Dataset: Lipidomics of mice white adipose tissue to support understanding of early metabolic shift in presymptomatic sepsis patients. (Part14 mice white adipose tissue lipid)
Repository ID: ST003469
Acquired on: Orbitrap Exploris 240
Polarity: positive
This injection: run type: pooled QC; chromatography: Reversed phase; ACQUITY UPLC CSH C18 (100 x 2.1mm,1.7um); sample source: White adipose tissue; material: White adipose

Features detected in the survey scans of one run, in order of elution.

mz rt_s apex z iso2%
983.296 838 3.0e6 1 76
936.307 838 3.0e6 - -
429.089 838 2.8e6 - -
1081.363 838 2.1e6 - -
260.088 838 1.4e6 - -
665.512 838 1.2e6 - -
260.338 838 1.2e6 - -
624.556 839 4.5e6 1 -
937.306 839 3.3e6 1 -
564.645 839 3.2e6 - -
982.295 839 2.7e6 - -
629.511 839 2.6e6 1 -
1280.224 839 2.4e6 - -
1265.209 839 2.3e6 - -
1279.223 839 1.7e6 - -
681.484 839 1.5e6 - -
680.618 839 1.2e6 - -
1196.224 839 9.0e5 - -
1323.323 839 5.8e6 1 101
1446.256 839 4.5e6 1 28
1308.297 839 1.9e6 1 85
963.256 839 1.9e6 - -
1431.240 839 1.1e6 - -
718.598 839 1.1e6 - -
686.572 839 1.1e6 - -
1389.288 839 9.7e5 - -
814.680 839 7.8e5 - -
1251.225 840 2.0e6 1 -
1343.335 840 1.6e6 - -
1158.361 840 1.4e6 1 -
1341.337 840 1.4e6 - -
1393.189 840 1.2e6 - -
1307.291 840 1.1e6 - -
1414.221 840 6.8e5 1 -
966.317 841 3.2e6 1 80
735.554 841 2.8e6 - -
1281.313 841 1.7e6 1 77
751.528 841 1.3e6 1 -
925.271 841 1.1e6 1 -
626.571 841 9.9e5 - -
1192.236 841 7.7e5 - -
1344.243 841 7.0e5 - -
1117.338 841 3.8e6 1 54
1097.217 841 2.5e6 1 40
786.661 841 2.3e6 - -
1223.258 841 1.7e6 - -
1079.233 841 1.7e6 - -
1197.140 841 1.6e6 1 -
1140.734 841 1.3e6 1 -
1178.384 841 1.2e6 - -
777.234 841 1.1e6 - -
702.214 841 1.1e6 1 54
629.195 841 6.2e5 - -
1218.256 842 7.6e6 1 109
1102.317 842 4.1e6 1 105
1081.235 842 2.7e6 1 39
1161.184 842 2.6e6 1 50
1372.361 842 2.5e6 1 -
1080.240 842 2.0e6 - -
1095.216 842 1.9e6 1 -
1159.184 842 1.9e6 1 -
1202.225 842 1.6e6 1 -
1040.256 842 1.6e6 1 -
1370.364 842 1.5e6 - -
1039.250 842 1.3e6 - -
950.199 842 1.2e6 1 71
877.268 842 1.0e6 1 41
831.695 842 8.7e5 - -
1347.239 842 8.1e5 1 -
638.656 842 7.9e5 - -
1248.288 842 7.8e5 - -
1250.291 842 6.6e5 - -
389.397 842 6.4e5 - -
593.598 843 2.0e6 1 -
654.568 843 1.9e6 - -
666.687 843 1.6e6 1 -
1447.158 843 7.2e5 1 -
659.523 843 6.2e5 - -
966.226 843 4.4e6 - -
967.226 843 4.4e6 1 53
708.511 843 1.4e6 - -
652.588 843 1.4e6 1 -
1132.277 843 7.9e5 1 -
657.543 843 7.4e5 - -
1023.289 843 6.5e5 - -
641.512 844 2.6e6 1 -
1479.243 844 2.2e6 1 46
657.486 844 9.6e5 - -
1024.289 844 7.3e5 - -
1251.293 844 6.3e5 - -
1022.290 844 5.9e5 - -
636.556 845 5.3e6 1 -
664.457 845 2.3e6 1 -
1027.283 845 1.3e6 1 48
1026.282 845 1.1e6 - -
655.570 845 9.6e5 - -
688.618 845 9.5e5 - -
723.531 845 9.4e5 - -
652.624 845 8.5e5 - -
965.250 845 6.3e5 - -
1421.272 845 1.3e6 - -
565.566 845 7.8e5 - -
631.567 845 7.1e5 - -
1296.354 846 1.3e6 1 -
1101.218 846 1.3e6 1 67
1452.152 846 1.3e6 1 -
1137.173 846 9.0e5 - -
634.613 846 7.2e5 - -
1144.272 847 7.2e6 1 83
1190.311 847 6.3e6 1 -
1158.289 847 5.2e6 1 -
982.253 847 2.5e6 1 94
1250.224 847 2.4e6 1 -
1143.266 847 1.7e6 - -
1354.254 847 1.5e6 - -
1010.252 847 1.4e6 1 94
1300.341 847 1.1e6 - -
1138.173 847 1.1e6 1 -
876.267 847 1.1e6 - -
1100.219 847 1.1e6 - -
1117.084 847 9.5e5 - -
709.515 847 8.7e5 - -
1155.182 847 8.1e5 1 -
1306.291 847 7.2e5 - -
1382.291 847 7.7e6 - -
686.606 847 7.1e6 1 -
1263.357 847 4.5e6 1 76
1262.357 847 3.3e6 - -
1140.208 847 1.8e6 1 -
1370.271 847 1.7e6 1 -
1024.339 847 1.6e6 1 84
1100.303 847 9.7e5 - -
702.579 847 7.1e5 - -
608.598 847 6.1e5 - -
722.528 848 2.4e6 - -
1233.371 848 1.7e6 1 -
1052.372 848 1.6e6 1 100
1101.304 848 1.3e6 - -
662.572 848 1.1e6 1 -
1038.356 848 1.0e6 - -
892.207 848 6.2e5 - -
918.694 848 6.1e5 - -
1218.256 849 5.1e6 - -
722.630 849 1.8e6 1 -
638.608 849 1.7e6 1 -
1355.254 849 1.7e6 1 91
1184.417 849 1.6e6 - -
620.598 849 1.4e6 1 -
660.591 849 1.2e6 - -
1309.299 849 1.2e6 - -
1119.360 849 7.2e5 - -
958.725 849 6.0e5 - -
1219.257 849 6.3e6 1 -
685.538 849 3.6e6 1 -
736.645 849 2.6e6 1 -
770.258 849 2.2e6 - -
1202.224 849 2.0e6 1 -
701.512 849 1.8e6 - -
771.259 849 1.8e6 1 -
1161.184 849 1.3e6 - -
1311.299 849 1.1e6 - -
1253.328 849 1.0e6 - -
1152.315 849 6.8e5 - -
1349.155 849 6.4e5 - -
888.303 850 4.0e6 - -
889.304 850 3.9e6 1 47
711.555 850 1.8e6 - -
759.634 850 1.4e6 - -
1273.255 850 1.2e6 - -
1280.366 851 5.0e6 1 -
818.663 851 2.2e6 1 -
748.644 851 1.6e6 1 -
1118.343 851 1.2e6 - -
1268.343 851 1.5e6 1 -
1445.378 851 1.4e6 1 -
1192.257 851 1.4e6 - -
1365.438 851 1.4e6 - -
203.086 852 4.4e6 - -
299.062 852 4.2e6 - -
1335.391 852 4.0e6 - -
1321.381 852 3.5e6 - -
1296.102 852 3.5e6 1 -
1259.331 852 3.4e6 1 -
268.978 852 2.3e6 - -
1264.330 852 2.2e6 - -
758.258 852 2.1e6 1 65
324.097 852 1.8e6 2 -
323.847 852 1.8e6 - -
323.597 852 1.6e6 - -
1310.383 852 1.6e6 - -
429.089 852 1.3e6 - -
1320.381 852 1.2e6 - -
227.448 852 1.2e6 - -
324.335 852 1.1e6 - -
1294.566 853 7.8e6 1 -
1261.326 853 6.5e6 - -
355.070 853 4.8e6 - -
359.029 853 4.7e6 1 -
1296.624 853 3.6e6 - -
1294.623 853 2.9e6 - -
